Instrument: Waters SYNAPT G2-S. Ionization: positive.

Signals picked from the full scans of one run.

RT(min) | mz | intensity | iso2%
16.71 | 241.2355 | 4.9e2 | -
16.71 | 706.1286 | 4.5e2 | -
16.71 | 154.1226 | 3.8e2 | -
16.71 | 187.1256 | 3.5e2 | -
16.79 | 522.5943 | 1.1e3 | -
16.79 | 489.0536 | 9.0e2 | -
16.79 | 810.7573 | 8.1e2 | -
16.79 | 512.4136 | 7.7e2 | -
16.79 | 399.2523 | 6.9e2 | -
16.79 | 328.2074 | 5.5e2 | -
16.79 | 103.0758 | 5.2e2 | -
16.79 | 282.2057 | 4.6e2 | -
16.79 | 372.1015 | 4.4e2 | -
16.85 | 358.0111 | 8.4e2 | -
16.85 | 181.1339 | 6.7e2 | -
16.85 | 238.1793 | 5.9e2 | -
16.85 | 265.0196 | 5.6e2 | -
16.85 | 760.5785 | 4.7e2 | -
16.85 | 788.6018 | 4.1e2 | -
16.85 | 345.9900 | 4.1e2 | -
16.85 | 607.3901 | 3.6e2 | -
16.85 | 210.1664 | 3.6e2 | -
16.85 | 578.1260 | 3.4e2 | -
16.85 | 328.2120 | 3.1e2 | -
16.85 | 309.1832 | 3.1e2 | -
16.85 | 714.5789 | 3.0e2 | -
16.93 | 750.5169 | 1.0e3 | -
16.93 | 836.7549 | 7.3e2 | -
16.93 | 794.7060 | 6.6e2 | -
16.93 | 212.1643 | 6.0e2 | -
16.93 | 225.1950 | 5.8e2 | -
16.93 | 732.5479 | 4.7e2 | -
16.93 | 283.2631 | 3.6e2 | -
16.93 | 174.0898 | 3.5e2 | -
16.99 | 163.0753 | 7.3e2 | -
16.99 | 151.0964 | 6.4e2 | -
16.99 | 523.5993 | 5.6e2 | -
16.99 | 162.0917 | 5.2e2 | -
17.07 | 177.1122 | 1.0e3 | -
17.07 | 519.1366 | 9.7e2 | -
17.07 | 849.7611 | 7.5e2 | -
17.07 | 311.2034 | 6.5e2 | -
17.07 | 615.1776 | 6.0e2 | -
17.07 | 700.5593 | 4.1e2 | -
17.07 | 614.4817 | 3.3e2 | -
17.07 | 197.1650 | 2.8e2 | -
17.13 | 237.0787 | 9.4e2 | -
17.13 | 786.5961 | 7.2e2 | -
17.13 | 372.0637 | 7.2e2 | -
17.13 | 239.1483 | 6.8e2 | -
17.13 | 668.6128 | 6.2e2 | -
17.13 | 220.1692 | 5.8e2 | -
17.13 | 211.1799 | 4.9e2 | -
17.13 | 388.2512 | 4.9e2 | -
17.19 | 224.1638 | 6.5e2 | -
17.19 | 149.0451 | 6.0e2 | -
17.19 | 380.2938 | 5.7e2 | -
17.19 | 195.1119 | 5.3e2 | -
17.19 | 324.3265 | 5.0e2 | -
17.19 | 608.3882 | 4.8e2 | -
17.19 | 179.1165 | 4.0e2 | -
17.19 | 751.5145 | 3.3e2 | -
17.27 | 195.1223 | 8.5e2 | -
17.27 | 664.4635 | 8.3e2 | -
17.27 | 810.7504 | 7.6e2 | -
17.27 | 322.2111 | 6.8e2 | -
17.27 | 296.2934 | 6.2e2 | -
17.27 | 290.1739 | 6.1e2 | -
17.27 | 253.1911 | 5.2e2 | -
17.27 | 268.2990 | 4.5e2 | -
17.27 | 311.2920 | 3.9e2 | -
17.27 | 839.7875 | 3.8e2 | -
17.27 | 158.1536 | 3.6e2 | -
17.27 | 765.5412 | 3.0e2 | -
17.33 | 750.5284 | 6.2e2 | -
17.33 | 788.6060 | 5.9e2 | -
17.33 | 505.1025 | 5.8e2 | -
17.33 | 268.9962 | 5.4e2 | -
17.33 | 208.0328 | 4.9e2 | -
17.33 | 295.2087 | 3.1e2 | -
17.33 | 686.5444 | 2.8e2 | -
17.33 | 628.4985 | 2.4e2 | -
17.41 | 192.1396 | 9.9e2 | -
17.41 | 430.0872 | 9.0e2 | -
17.41 | 837.7496 | 7.1e2 | -
17.41 | 280.1907 | 5.2e2 | -
17.41 | 806.7194 | 3.7e2 | -
17.41 | 306.2171 | 2.9e2 | -
17.46 | 206.1176 | 9.9e2 | -
17.46 | 283.1741 | 9.8e2 | -
17.46 | 284.0246 | 8.9e2 | -
17.46 | 823.7505 | 8.6e2 | -
17.46 | 822.7397 | 8.2e2 | -
17.46 | 234.1849 | 7.7e2 | -
17.46 | 769.7022 | 6.9e2 | -
17.46 | 286.3095 | 5.7e2 | -
17.46 | 281.1865 | 5.0e2 | -
17.46 | 672.5240 | 4.7e2 | -
17.46 | 248.0581 | 4.7e2 | -
17.46 | 309.1880 | 4.6e2 | -
